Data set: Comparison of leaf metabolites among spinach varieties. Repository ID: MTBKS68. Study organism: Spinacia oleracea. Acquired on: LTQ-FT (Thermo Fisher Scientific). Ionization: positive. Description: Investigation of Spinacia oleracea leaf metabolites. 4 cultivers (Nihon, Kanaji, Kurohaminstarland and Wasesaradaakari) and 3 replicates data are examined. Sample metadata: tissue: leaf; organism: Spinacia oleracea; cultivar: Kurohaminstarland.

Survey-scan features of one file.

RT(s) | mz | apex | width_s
1031 | 266.232 | 3.8e4 | 14
1031 | 377.041 | 2.9e4 | 14
1031 | 774.242 | 2.6e4 | 14
1031 | 339.092 | 1.2e4 | 20
1034 | 386.202 | 3.0e4 | 9
1034 | 375.092 | 1.9e4 | 14
1034 | 142.097 | 1.8e4 | 14
1036 | 377.041 | 4.1e4 | 19
1036 | 508.238 | 1.4e4 | 11
1036 | 539.623 | 1.2e4 | 25
1036 | 207.159 | 9.6e3 | 12
1038 | 1095.073 | 5.0e4 | 8
1038 | 1094.873 | 1.9e4 | 8
1038 | 612.207 | 1.5e4 | 55
1038 | 394.311 | 7.0e3 | 21
1040 | 533.150 | 2.3e4 | 12
1040 | 469.353 | 1.8e4 | 32
1040 | 249.206 | 1.8e4 | 16
1040 | 224.185 | 1.4e4 | 48
1040 | 236.058 | 7.9e3 | 12
1042 | 380.032 | 5.4e4 | 45
1044 | 1152.344 | 2.2e4 | 15
1044 | 786.248 | 1.3e4 | 11
1045 | 1106.275 | 2.9e4 | 7
1045 | 911.546 | 2.7e4 | 9
1045 | 236.184 | 2.6e4 | 14
1045 | 911.830 | 2.1e4 | 12
1045 | 1106.876 | 1.9e4 | 8
1045 | 188.019 | 7.8e3 | 37
1049 | 1106.474 | 3.5e4 | 8
1049 | 288.133 | 2.9e4 | 14
1049 | 1106.675 | 2.8e4 | 8
1049 | 268.081 | 2.7e4 | 6
1049 | 394.319 | 1.0e4 | 16
1050 | 142.097 | 1.8e4 | 18
1054 | 645.249 | 5.6e4 | 12
1054 | 389.107 | 1.4e4 | 12
1054 | 811.381 | 7.3e3 | 51
1056 | 609.262 | 1.0e4 | 28
1058 | 457.112 | 4.3e4 | 10
1058 | 236.184 | 3.1e4 | 10
1058 | 541.281 | 1.4e4 | 42
1058 | 249.206 | 1.3e4 | 19
1059 | 377.041 | 3.5e4 | 15
1059 | 285.108 | 1.1e4 | 15
1059 | 609.222 | 7.6e3 | 10
1059 | 195.087 | 5.4e3 | 21
1064 | 1112.483 | 5.8e4 | 5
1064 | 1111.680 | 4.9e4 | 8
1064 | 266.233 | 3.1e4 | 12
1064 | 540.946 | 2.6e4 | 51
1066 | 224.185 | 1.4e4 | 21
1067 | 378.042 | 9.9e3 | 37
1067 | 304.641 | 5.6e3 | 21
1069 | 440.148 | 2.7e4 | 9
1069 | 1119.723 | 2.0e4 | 64
1069 | 143.118 | 5.8e3 | 42
1071 | 818.270 | 3.0e4 | 14
1071 | 390.175 | 1.8e4 | 8
1071 | 142.097 | 1.6e4 | 22
1071 | 378.027 | 1.2e4 | 136
1073 | 951.261 | 4.4e4 | 9
1073 | 379.038 | 2.4e4 | 15
1076 | 1117.286 | 5.4e4 | 8
1076 | 607.201 | 3.3e4 | 19
1078 | 1118.087 | 5.7e4 | 8
1078 | 249.206 | 2.0e4 | 79
1078 | 198.185 | 1.5e4 | 57
1080 | 440.185 | 5.3e4 | 8
1080 | 341.494 | 4.0e4 | 8
1080 | 266.232 | 4.0e4 | 45
1080 | 236.184 | 3.5e4 | 17
1080 | 1495.694 | 2.4e4 | 27
1080 | 394.304 | 2.0e4 | 16
1080 | 269.812 | 1.9e4 | 35
1080 | 810.399 | 1.4e4 | 10
1080 | 609.263 | 1.3e4 | 35
1080 | 188.019 | 1.0e4 | 13
1081 | 659.773 | 3.7e4 | 8
1081 | 810.433 | 1.0e4 | 55
1083 | 344.134 | 4.0e4 | 6
1084 | 573.313 | 5.1e4 | 11
1084 | 379.038 | 2.4e4 | 24
1088 | 236.184 | 2.6e4 | 19
1088 | 1102.698 | 1.7e4 | 116
1091 | 796.278 | 5.6e4 | 9
1091 | 1048.775 | 4.8e4 | 9
1091 | 796.529 | 4.4e4 | 9
1091 | 1049.110 | 4.4e4 | 9
1091 | 637.022 | 3.9e4 | 9
1091 | 637.223 | 3.9e4 | 9
1091 | 142.097 | 3.8e4 | 15
1091 | 524.529 | 3.5e4 | 9
1091 | 1049.442 | 3.1e4 | 7
1091 | 359.750 | 2.9e4 | 19
1091 | 207.159 | 8.4e3 | 29
1093 | 1259.127 | 4.0e4 | 11
1093 | 787.542 | 3.0e4 | 9
1093 | 376.042 | 1.7e4 | 48
1096 | 610.211 | 7.1e3 | 23
